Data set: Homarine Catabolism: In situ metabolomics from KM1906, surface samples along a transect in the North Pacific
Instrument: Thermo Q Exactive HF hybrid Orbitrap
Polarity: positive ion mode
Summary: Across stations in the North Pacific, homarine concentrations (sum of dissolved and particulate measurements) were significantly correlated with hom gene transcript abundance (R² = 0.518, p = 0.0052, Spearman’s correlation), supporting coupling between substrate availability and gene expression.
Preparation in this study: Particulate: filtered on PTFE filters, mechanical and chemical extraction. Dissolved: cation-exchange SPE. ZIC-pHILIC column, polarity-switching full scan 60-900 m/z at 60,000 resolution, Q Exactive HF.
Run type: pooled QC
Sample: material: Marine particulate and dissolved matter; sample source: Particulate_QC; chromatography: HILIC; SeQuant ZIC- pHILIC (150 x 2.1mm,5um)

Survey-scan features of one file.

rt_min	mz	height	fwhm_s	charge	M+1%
11.32	141.074	6.8e4	8	-	-
11.32	320.109	5.4e4	24	-	-
11.32	97.077	4.4e4	46	-	-
11.32	98.097	4.2e4	48	-	-
11.32	130.086	3.3e4	15	-	-
11.33	239.985	6.4e4	28	-	-
11.33	379.045	4.7e4	12	-	-
11.33	275.124	3.8e4	6	-	-
11.33	219.048	3.8e4	36	-	-
11.35	245.096	7.5e4	24	-	-
11.35	149.060	6.7e4	47	-	-
11.35	179.997	4.4e4	21	-	-
11.35	117.991	3.9e4	19	-	-
11.37	64.017	8.4e4	30	-	-
11.37	131.118	7.2e4	34	-	-
11.37	127.073	6.6e4	83	-	-
11.37	116.071	5.1e4	16	-	-
11.37	217.130	4.2e4	10	-	-
11.37	271.275	4.0e4	32	-	-
11.37	248.095	3.8e4	10	-	-
11.37	244.166	3.8e4	10	-	-
11.38	251.985	5.1e4	23	-	-
11.38	290.269	4.8e4	31	-	-
11.38	140.011	4.1e4	7	-	-
11.38	172.116	3.5e4	34	-	-
11.40	213.052	2.0e5	12	-	-
11.40	338.068	6.3e4	14	-	-
11.41	355.935	5.9e4	35	-	-
11.41	117.114	3.8e4	25	-	-
11.41	222.058	3.2e4	12	-	-
11.41	176.139	3.2e4	10	-	-
11.43	353.936	1.1e5	75	-	-
11.43	277.076	6.2e4	15	-	-
11.43	169.046	4.5e4	10	-	-
11.43	118.123	4.1e4	29	-	-
11.44	192.069	2.3e5	10	-	-
11.44	98.985	1.1e5	12	-	-
11.44	132.102	9.4e4	69	-	-
11.46	319.114	1.6e5	16	-	-
11.46	259.148	1.1e5	95	-	-
